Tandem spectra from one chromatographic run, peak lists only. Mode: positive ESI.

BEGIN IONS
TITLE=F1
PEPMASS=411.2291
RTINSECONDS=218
411.227 999
409.250 107
409.206 61
131.065 29
175.133 28
175.092 26
275.112 26
308.975 26
121.079 25
339.167 25
END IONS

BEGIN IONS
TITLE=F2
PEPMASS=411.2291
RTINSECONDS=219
409.250 999
411.229 467
119.058 47
121.041 45
281.142 42
149.076 41
319.192 41
169.065 39
91.025 38
293.173 37
END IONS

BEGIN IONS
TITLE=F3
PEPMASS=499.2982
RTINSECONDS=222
499.300 999
497.283 515
496.271 145
481.295 42
147.093 39
199.130 31
479.273 29
483.309 24
123.092 23
213.072 22
END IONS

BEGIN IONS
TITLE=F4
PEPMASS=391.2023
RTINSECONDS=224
391.202 999
389.185 61
173.026 34
389.228 27
145.082 23
175.055 18
203.174 18
201.121 17
275.167 16
147.094 16
END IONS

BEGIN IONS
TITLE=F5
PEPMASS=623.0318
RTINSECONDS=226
623.032 999
540.004 901
477.985 336
558.016 253
393.963 189
475.990 158
455.983 145
415.968 118
413.972 117
331.945 85
END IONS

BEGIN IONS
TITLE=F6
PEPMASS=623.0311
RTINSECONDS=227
623.032 999
540.004 980
477.986 373
558.015 300
475.989 197
455.982 187
393.964 186
415.966 126
413.971 108
541.005 107
END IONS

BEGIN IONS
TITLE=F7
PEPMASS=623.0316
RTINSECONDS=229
623.032 999
540.004 877
477.985 324
558.014 292
393.963 186
455.983 180
475.989 171
415.967 108
413.971 106
331.943 97
END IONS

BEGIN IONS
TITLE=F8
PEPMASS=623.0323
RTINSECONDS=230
623.032 999
540.004 904
477.986 338
558.015 266
393.965 206
475.991 164
455.982 159
413.970 117
415.967 107
541.006 107
END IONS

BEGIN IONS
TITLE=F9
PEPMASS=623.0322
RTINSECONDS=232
623.032 999
540.003 879
477.985 359
558.016 283
393.964 194
475.990 184
455.983 165
413.970 127
415.968 99
541.008 97
END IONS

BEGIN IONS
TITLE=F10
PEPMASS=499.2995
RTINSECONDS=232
499.299 999
497.284 767
479.271 56
496.274 56
439.240 52
481.281 39
243.125 21
483.310 20
466.337 18
119.062 18
END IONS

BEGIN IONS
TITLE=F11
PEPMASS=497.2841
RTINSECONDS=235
495.268 999
497.282 984
494.249 74
187.092 73
479.272 70
371.219 69
125.073 48
466.334 45
437.229 44
215.058 43
END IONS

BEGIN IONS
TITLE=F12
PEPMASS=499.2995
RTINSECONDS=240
497.285 999
499.299 326
483.300 45
479.276 44
496.277 36
481.286 32
END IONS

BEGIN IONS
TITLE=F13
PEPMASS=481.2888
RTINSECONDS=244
481.289 999
479.274 149
411.206 72
412.213 28
423.244 26
121.078 12
463.280 9
465.287 9
231.123 8
466.301 8
END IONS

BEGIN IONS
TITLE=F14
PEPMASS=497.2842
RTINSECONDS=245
497.283 999
495.268 111
481.290 56
479.271 55
93.043 40
333.197 36
480.272 32
495.314 32
205.069 30
477.253 26
END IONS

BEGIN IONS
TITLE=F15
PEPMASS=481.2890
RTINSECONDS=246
481.288 999
479.272 742
109.041 45
323.188 44
209.060 40
461.268 39
465.301 38
411.205 36
425.265 35
463.271 35
END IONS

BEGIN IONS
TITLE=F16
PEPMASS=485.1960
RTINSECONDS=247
483.305 999
485.195 338
295.104 215
299.099 143
381.145 131
213.058 76
209.061 73
195.045 67
482.289 65
385.140 61
END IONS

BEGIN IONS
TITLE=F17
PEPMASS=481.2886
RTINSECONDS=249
481.290 999
479.272 558
463.274 42
123.016 34
121.077 31
105.043 31
149.107 29
155.048 26
177.072 25
464.281 25
END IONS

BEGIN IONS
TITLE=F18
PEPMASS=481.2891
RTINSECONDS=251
481.287 999
479.273 432
407.294 56
267.162 41
463.285 41
478.266 41
107.062 38
213.069 33
465.280 33
239.095 32
END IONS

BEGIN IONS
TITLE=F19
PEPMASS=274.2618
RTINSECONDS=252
274.261 999
256.249 195
106.061 101
88.048 87
102.065 43
70.035 35
230.234 30
257.253 21
212.221 14
71.055 6
END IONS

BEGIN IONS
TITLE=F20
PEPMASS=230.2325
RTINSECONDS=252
230.232 999
212.219 246
130.982 35
188.996 34
148.065 32
213.220 29
END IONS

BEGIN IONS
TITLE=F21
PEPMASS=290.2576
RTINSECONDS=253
242.234 999
290.257 462
88.048 157
243.237 134
254.234 127
272.247 84
118.061 67
236.223 40
122.057 35
226.238 29
END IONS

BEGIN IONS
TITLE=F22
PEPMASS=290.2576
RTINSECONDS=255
242.233 999
290.257 354
88.048 253
243.238 117
122.056 58
118.063 54
272.241 39
105.044 36
89.051 32
74.030 32
END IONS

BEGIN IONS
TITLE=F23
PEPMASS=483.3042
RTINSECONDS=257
483.305 999
481.288 791
480.277 87
221.066 35
465.299 28
159.092 26
463.278 26
273.129 25
140.045 25
223.139 24
END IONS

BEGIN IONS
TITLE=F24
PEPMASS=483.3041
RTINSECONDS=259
481.290 999
483.305 569
480.281 63
467.309 42
159.095 39
123.093 37
121.076 32
313.176 28
467.275 28
162.115 23
END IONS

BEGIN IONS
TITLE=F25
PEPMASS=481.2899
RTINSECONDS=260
481.289 999
479.274 107
443.317 27
173.074 23
247.067 19
201.074 17
79.021 17
149.038 17
332.970 17
391.250 17
END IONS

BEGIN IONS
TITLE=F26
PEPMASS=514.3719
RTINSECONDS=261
236.135 999
496.360 561
512.356 316
497.363 179
498.369 93
478.348 84
237.136 74
144.080 54
512.299 47
495.264 40
END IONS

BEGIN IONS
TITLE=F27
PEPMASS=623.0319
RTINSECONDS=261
623.032 999
540.005 882
477.986 350
558.015 272
475.990 224
393.963 211
455.983 179
415.968 128
413.969 103
331.943 90
END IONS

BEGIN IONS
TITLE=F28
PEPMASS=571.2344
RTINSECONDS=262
571.236 999
381.144 324
295.105 281
299.100 258
385.141 233
281.088 212
467.185 211
195.044 167
209.062 112
471.181 105
END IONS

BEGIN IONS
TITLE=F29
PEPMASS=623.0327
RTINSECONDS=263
623.031 999
540.003 815
477.985 359
558.015 281
393.965 205
475.989 189
455.983 167
413.971 125
415.967 121
331.945 95
END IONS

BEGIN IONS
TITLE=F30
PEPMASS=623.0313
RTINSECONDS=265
623.032 999
540.004 932
477.985 387
558.015 333
393.964 253
475.991 253
455.983 172
331.945 136
415.966 129
413.971 115
END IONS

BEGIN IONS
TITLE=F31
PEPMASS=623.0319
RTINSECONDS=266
623.032 999
540.004 836
477.986 315
558.014 264
393.964 218
475.989 173
455.983 139
415.968 127
413.971 127
541.005 86
END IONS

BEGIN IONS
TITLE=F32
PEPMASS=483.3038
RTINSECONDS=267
483.305 999
481.288 948
463.290 124
337.191 65
465.291 63
480.277 59
166.038 55
355.213 54
109.075 53
162.977 53
END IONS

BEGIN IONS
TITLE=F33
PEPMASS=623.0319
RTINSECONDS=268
623.032 999
540.005 878
477.986 318
558.014 265
475.990 211
393.964 176
455.982 151
415.966 109
331.945 108
413.972 97
END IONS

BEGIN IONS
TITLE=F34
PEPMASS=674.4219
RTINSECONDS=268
245.069 999
246.074 195
201.076 139
247.065 55
186.052 36
141.996 24
END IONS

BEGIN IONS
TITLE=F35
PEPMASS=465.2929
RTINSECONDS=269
465.294 999
463.278 258
295.191 33
236.135 30
269.105 29
233.118 28
140.016 28
END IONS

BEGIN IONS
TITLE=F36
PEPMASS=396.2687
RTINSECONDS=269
396.268 999
124.015 963
125.020 50
112.014 37
140.012 30
393.256 30
121.999 25
394.257 19
END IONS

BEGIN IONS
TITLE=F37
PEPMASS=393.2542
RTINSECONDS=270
124.016 999
393.251 206
391.241 83
107.062 59
112.013 55
166.029 54
140.011 52
95.058 47
123.091 44
157.080 43
END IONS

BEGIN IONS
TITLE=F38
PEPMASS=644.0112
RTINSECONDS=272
437.189 999
438.186 196
644.008 133
119.062 69
439.190 65
123.016 52
END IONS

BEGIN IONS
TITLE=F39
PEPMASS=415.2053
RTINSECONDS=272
119.061 999
135.058 175
120.065 114
107.060 101
91.027 42
133.042 39
117.045 23
136.061 21
END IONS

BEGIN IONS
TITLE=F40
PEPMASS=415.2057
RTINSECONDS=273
119.061 999
120.064 121
135.058 110
91.026 89
107.060 89
133.045 35
136.061 33
129.031 28
104.037 21
END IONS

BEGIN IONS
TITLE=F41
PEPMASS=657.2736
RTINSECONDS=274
657.275 999
381.144 313
467.185 282
281.088 233
385.139 211
295.105 187
471.180 143
299.101 134
195.044 129
367.130 115
END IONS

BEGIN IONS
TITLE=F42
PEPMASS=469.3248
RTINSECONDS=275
469.324 999
150.045 114
467.307 108
184.054 96
466.293 60
151.049 48
104.080 39
343.253 32
165.107 31
341.236 30
END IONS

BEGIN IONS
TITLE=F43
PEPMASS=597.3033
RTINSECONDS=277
337.264 999
338.267 204
140.044 123
121.077 57
123.092 51
95.061 48
595.340 48
109.041 46
69.043 40
263.225 38
END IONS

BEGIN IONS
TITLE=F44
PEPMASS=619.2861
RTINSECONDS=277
540.004 999
477.985 358
558.014 282
475.990 198
393.964 177
455.981 158
415.966 129
413.971 115
351.951 88
331.945 85
END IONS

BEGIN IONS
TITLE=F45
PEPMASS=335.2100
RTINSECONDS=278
335.210 999
107.061 119
95.060 99
277.163 98
255.199 84
131.062 74
136.909 68
333.159 59
137.036 53
333.192 53
END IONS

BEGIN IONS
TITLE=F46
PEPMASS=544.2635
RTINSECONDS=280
207.981 999
337.265 484
120.941 283
338.267 127
109.997 71
544.260 54
457.230 43
473.202 37
208.987 37
359.243 31
END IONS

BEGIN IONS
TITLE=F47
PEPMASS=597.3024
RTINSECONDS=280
337.264 999
264.013 536
338.267 203
140.012 114
154.990 95
95.058 54
98.957 54
109.076 51
263.223 48
124.977 41
END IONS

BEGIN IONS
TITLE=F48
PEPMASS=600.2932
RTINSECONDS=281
264.014 999
337.266 784
140.012 354
338.267 216
220.021 123
265.015 103
166.031 89
600.294 63
121.999 61
338.055 54
END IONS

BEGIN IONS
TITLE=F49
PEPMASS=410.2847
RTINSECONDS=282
410.284 999
124.015 743
125.019 57
112.013 48
140.012 25
93.044 15
END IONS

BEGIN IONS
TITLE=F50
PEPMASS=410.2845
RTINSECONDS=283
410.284 999
124.015 922
125.019 108
122.002 65
112.015 55
95.059 31
121.079 28
241.146 27
159.097 26
221.117 22
END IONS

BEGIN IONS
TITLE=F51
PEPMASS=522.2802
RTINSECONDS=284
337.265 999
338.268 266
350.259 148
154.989 142
173.001 126
263.224 121
98.957 89
106.025 86
88.011 63
95.059 58
END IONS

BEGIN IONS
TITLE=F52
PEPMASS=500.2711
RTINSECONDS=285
337.265 999
457.228 440
120.942 437
163.988 368
338.267 201
359.245 98
500.271 96
458.233 93
194.986 82
497.318 63
END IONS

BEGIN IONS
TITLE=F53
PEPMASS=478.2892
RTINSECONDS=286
337.264 999
338.268 252
95.058 107
81.041 64
109.076 55
263.223 55
184.056 54
123.093 54
306.268 50
83.058 41
END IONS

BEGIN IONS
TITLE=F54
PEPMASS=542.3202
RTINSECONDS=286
146.960 999
483.244 680
337.264 677
542.319 256
338.268 194
484.247 193
86.068 95
359.246 74
240.084 57
104.082 41
END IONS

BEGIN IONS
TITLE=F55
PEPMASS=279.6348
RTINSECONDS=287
184.055 999
240.084 513
124.976 463
181.007 219
86.068 196
104.081 183
112.965 173
162.926 140
130.978 112
180.938 100
END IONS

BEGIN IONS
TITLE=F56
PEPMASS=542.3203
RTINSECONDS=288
146.960 999
337.264 610
483.245 560
542.321 253
338.268 206
484.251 189
359.248 75
86.068 71
95.059 59
184.053 55
END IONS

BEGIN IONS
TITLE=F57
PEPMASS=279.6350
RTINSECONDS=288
184.055 999
124.976 420
240.083 394
198.950 239
181.007 228
104.080 219
136.907 206
162.926 175
112.966 156
105.044 108
END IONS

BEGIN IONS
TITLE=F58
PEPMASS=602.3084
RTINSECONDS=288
248.018 999
266.030 238
339.281 159
124.015 156
337.266 138
249.021 107
340.282 74
267.033 55
124.976 47
602.306 37
END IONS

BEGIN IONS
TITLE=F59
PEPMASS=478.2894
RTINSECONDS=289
337.265 999
338.268 236
306.268 186
95.058 69
307.272 58
109.075 48
98.957 44
263.225 44
81.041 41
339.271 38
END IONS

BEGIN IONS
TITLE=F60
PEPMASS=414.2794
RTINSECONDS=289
186.057 999
158.061 606
184.042 211
142.063 189
142.027 188
168.045 184
130.062 159
114.029 146
156.044 142
187.062 137
END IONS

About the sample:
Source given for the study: Several mushrooms species
MS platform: impact HD
Extract: methanol
Material: mushroom fruiting body tissue
Setting: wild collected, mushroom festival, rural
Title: Mount Pisgah Mushrooms 2019 Samples
Keywords: Mushrooms, Mount Pisgah
